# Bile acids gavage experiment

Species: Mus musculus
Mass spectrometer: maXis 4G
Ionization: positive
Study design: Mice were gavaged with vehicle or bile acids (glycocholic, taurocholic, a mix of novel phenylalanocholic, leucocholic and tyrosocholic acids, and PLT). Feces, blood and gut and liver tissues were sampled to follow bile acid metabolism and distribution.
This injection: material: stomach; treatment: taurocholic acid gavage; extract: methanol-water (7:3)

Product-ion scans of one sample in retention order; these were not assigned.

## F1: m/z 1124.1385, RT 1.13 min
132.099 5 | 157.134 5 | 203.140 100 | 204.143 23
206.144 5 | 291.064 8 | 922.005 16 | 922.999 7

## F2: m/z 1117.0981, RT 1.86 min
137.066 10 | 167.028 6 | 179.072 19 | 195.062 5
196.097 100 | 197.104 17 | 198.103 7 | 374.128 6
922.007 10

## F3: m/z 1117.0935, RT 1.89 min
136.081 10 | 137.060 13 | 179.070 20 | 196.098 100
197.101 9 | 459.269 7 | 614.538 6 | 743.483 5
922.019 10

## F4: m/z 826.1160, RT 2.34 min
188.072 56 | 189.078 9 | 205.098 22 | 622.030 100
623.029 15 | 624.032 3

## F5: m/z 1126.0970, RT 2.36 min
188.072 79 | 189.074 6 | 205.098 100 | 206.102 15
922.000 12

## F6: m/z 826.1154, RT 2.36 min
163.062 3 | 188.072 56 | 189.078 7 | 205.099 22
206.108 5 | 622.028 100 | 623.028 16 | 624.017 3

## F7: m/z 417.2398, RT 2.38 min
86.104 9 | 102.056 7 | 116.073 8 | 131.083 7
156.118 5 | 158.086 5 | 175.122 23 | 176.128 6
188.073 5 | 197.098 5 | 225.114 5 | 231.096 4
243.135 6 | 271.176 21 | 272.176 9 | 399.240 4
400.231 5 | 417.243 100

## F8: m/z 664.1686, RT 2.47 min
177.034 19 | 184.096 19 | 231.041 12 | 254.062 11
259.114 16 | 261.125 8 | 293.097 45 | 306.073 11
325.094 9 | 335.085 10 | 437.151 100 | 438.151 24
439.146 11 | 535.131 12 | 566.193 86 | 567.201 26
568.194 15 | 664.170 18

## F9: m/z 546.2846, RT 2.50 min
109.033 6 | 110.074 12 | 129.114 16 | 136.066 7
143.087 8 | 169.098 7 | 174.086 9 | 177.087 11
188.067 6 | 202.081 6 | 206.070 13 | 228.134 8
234.064 25 | 245.115 7 | 252.073 100 | 253.075 20
301.118 6 | 302.123 7

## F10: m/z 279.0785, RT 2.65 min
86.011 37 | 100.028 19 | 103.060 12 | 120.085 23
130.068 20 | 132.016 21 | 133.055 22 | 134.062 12
146.062 100 | 148.080 51 | 156.044 13 | 159.071 16
172.019 16 | 173.032 34 | 173.072 23 | 174.082 32
189.024 17 | 190.034 73

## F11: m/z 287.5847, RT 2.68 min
91.060 8 | 103.059 12 | 110.077 7 | 116.020 15
120.085 100 | 121.089 12 | 130.054 9 | 131.057 7
142.032 10 | 144.018 12 | 162.025 29 | 165.109 7
166.091 8 | 175.086 11 | 175.125 7 | 179.049 22
227.046 8 | 231.042 18

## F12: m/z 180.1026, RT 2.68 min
77.047 9 | 91.060 23 | 93.071 7 | 102.051 9
103.058 100 | 105.039 9 | 118.067 16 | 119.076 6
120.048 5 | 120.085 32 | 121.089 6 | 130.075 8

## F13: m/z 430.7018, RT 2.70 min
110.076 100 | 120.085 15 | 130.055 15 | 131.084 11
158.095 11 | 175.122 40 | 181.063 27 | 181.111 19
199.072 42 | 199.109 14 | 209.109 13 | 224.108 12
257.148 15 | 272.137 19 | 285.135 12 | 287.149 17
289.162 23 | 296.133 17

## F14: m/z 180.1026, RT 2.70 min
77.044 5 | 91.060 16 | 93.074 4 | 94.066 4
102.054 8 | 103.058 100 | 104.062 13 | 105.034 8
118.070 7 | 120.083 36 | 121.086 10

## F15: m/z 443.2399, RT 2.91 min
84.088 28 | 86.102 30 | 102.058 25 | 110.075 24
129.105 100 | 136.079 16 | 139.089 18 | 147.079 17
169.137 25 | 187.108 17 | 187.145 23 | 208.108 20
209.092 20 | 211.147 20 | 216.133 29 | 226.115 28
240.130 25 | 340.195 24

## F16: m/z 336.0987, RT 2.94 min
110.076 8 | 120.087 18 | 133.056 8 | 134.060 11
143.030 23 | 146.062 28 | 148.079 33 | 159.068 12
172.021 8 | 173.030 15 | 173.073 10 | 174.080 57
175.081 8 | 183.071 9 | 185.073 8 | 189.031 32
190.033 100 | 216.046 7

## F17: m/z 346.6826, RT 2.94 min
91.060 16 | 110.074 64 | 120.084 88 | 129.105 49
136.079 83 | 137.080 14 | 141.105 45 | 156.080 50
169.101 19 | 201.125 100 | 202.123 25 | 224.174 13
225.097 16 | 235.119 14 | 248.114 13 | 284.126 27
288.148 11 | 296.138 22

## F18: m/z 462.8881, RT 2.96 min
110.075 49 | 120.084 29 | 129.105 15 | 156.079 100
169.102 22 | 217.081 20 | 225.097 10 | 235.109 10
245.077 14 | 255.146 12 | 275.125 12 | 278.124 14
284.125 15 | 296.138 18 | 326.177 15 | 405.202 19
423.233 26 | 433.188 12

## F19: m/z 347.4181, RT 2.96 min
83.066 18 | 110.074 100 | 120.084 79 | 136.077 28
141.104 29 | 142.088 14 | 156.080 61 | 157.082 19
169.091 14 | 187.109 20 | 201.125 54 | 202.126 16
226.158 18 | 255.143 16 | 275.128 17 | 296.136 22
297.155 16 | 344.155 13

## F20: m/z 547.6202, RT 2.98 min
129.106 100 | 147.079 66 | 183.150 75 | 185.094 21
211.144 28 | 212.103 42 | 216.130 20 | 221.130 23
240.131 36 | 258.144 23 | 266.146 35 | 275.174 29
308.157 47 | 325.186 61 | 405.213 22 | 429.277 20
442.228 27 | 532.278 24

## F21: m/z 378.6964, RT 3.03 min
86.102 9 | 101.075 8 | 102.059 13 | 110.076 40
120.068 9 | 129.105 9 | 156.080 100 | 173.131 31
185.042 11 | 201.099 10 | 201.123 32 | 228.130 10
229.117 10 | 234.121 11 | 269.161 23 | 270.148 8
284.118 9 | 320.162 10

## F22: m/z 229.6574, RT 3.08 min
86.101 8 | 96.050 5 | 110.075 7 | 112.088 8
113.099 9 | 115.091 19 | 124.092 8 | 125.080 12
127.090 7 | 138.063 43 | 139.064 8 | 140.084 6
141.109 7 | 155.085 17 | 180.079 22 | 197.102 100
198.107 14 | 214.130 15

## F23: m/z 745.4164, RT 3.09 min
86.103 1 | 129.104 3 | 171.114 2 | 226.123 2
239.148 1 | 243.134 3 | 253.161 7 | 259.107 2
351.198 1 | 382.212 2 | 399.233 8 | 470.298 2
481.248 1 | 487.259 2 | 599.336 2 | 617.359 3
728.401 2 | 745.420 100

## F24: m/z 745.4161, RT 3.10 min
129.106 5 | 136.070 5 | 147.081 3 | 201.126 7
211.157 4 | 213.125 3 | 225.122 11 | 231.102 3
242.150 4 | 248.123 6 | 253.168 5 | 254.165 3
376.157 5 | 382.199 7 | 399.234 9 | 599.350 3
617.361 5 | 745.421 100

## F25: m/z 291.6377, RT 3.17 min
103.058 31 | 112.089 35 | 115.089 29 | 120.084 100
121.089 11 | 181.101 22 | 185.106 16 | 209.091 15
223.121 12 | 226.122 14 | 227.103 18 | 240.145 59
241.143 12 | 251.111 12 | 268.141 58 | 269.125 74
270.127 14 | 286.148 14

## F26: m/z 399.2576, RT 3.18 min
86.103 12 | 95.066 4 | 102.060 4 | 110.079 7
129.106 4 | 139.087 4 | 178.129 4 | 183.151 100
184.156 8 | 199.180 19 | 200.186 4 | 211.147 12

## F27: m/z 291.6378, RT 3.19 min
102.062 15 | 104.055 14 | 112.090 52 | 115.091 16
120.085 100 | 121.087 16 | 139.051 10 | 157.110 10
175.122 10 | 181.096 25 | 185.102 15 | 209.092 25
240.148 20 | 241.149 13 | 243.125 10 | 251.119 10
268.139 53 | 269.120 42

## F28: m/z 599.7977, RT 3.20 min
173.093 9 | 183.152 29 | 185.092 11 | 211.145 28
213.082 11 | 213.122 12 | 224.098 9 | 226.152 9
227.104 10 | 247.127 15 | 341.180 9 | 344.181 100
345.183 25 | 454.220 12 | 454.271 10 | 511.282 10
515.251 9 | 599.802 12

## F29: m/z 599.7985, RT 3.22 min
86.102 11 | 120.069 14 | 129.105 12 | 145.060 10
183.150 54 | 185.092 12 | 187.108 14 | 211.145 41
212.146 12 | 227.102 13 | 247.129 11 | 265.118 10
323.173 13 | 344.179 100 | 345.178 30 | 428.213 16
454.275 13 | 599.803 10

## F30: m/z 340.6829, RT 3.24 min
84.086 15 | 85.090 16 | 86.101 26 | 110.075 8
120.084 23 | 129.105 100 | 130.089 12 | 130.109 10
131.084 11 | 159.078 7 | 170.057 10 | 173.130 39
183.119 11 | 184.109 12 | 209.092 23 | 226.117 38
244.132 23 | 294.167 9
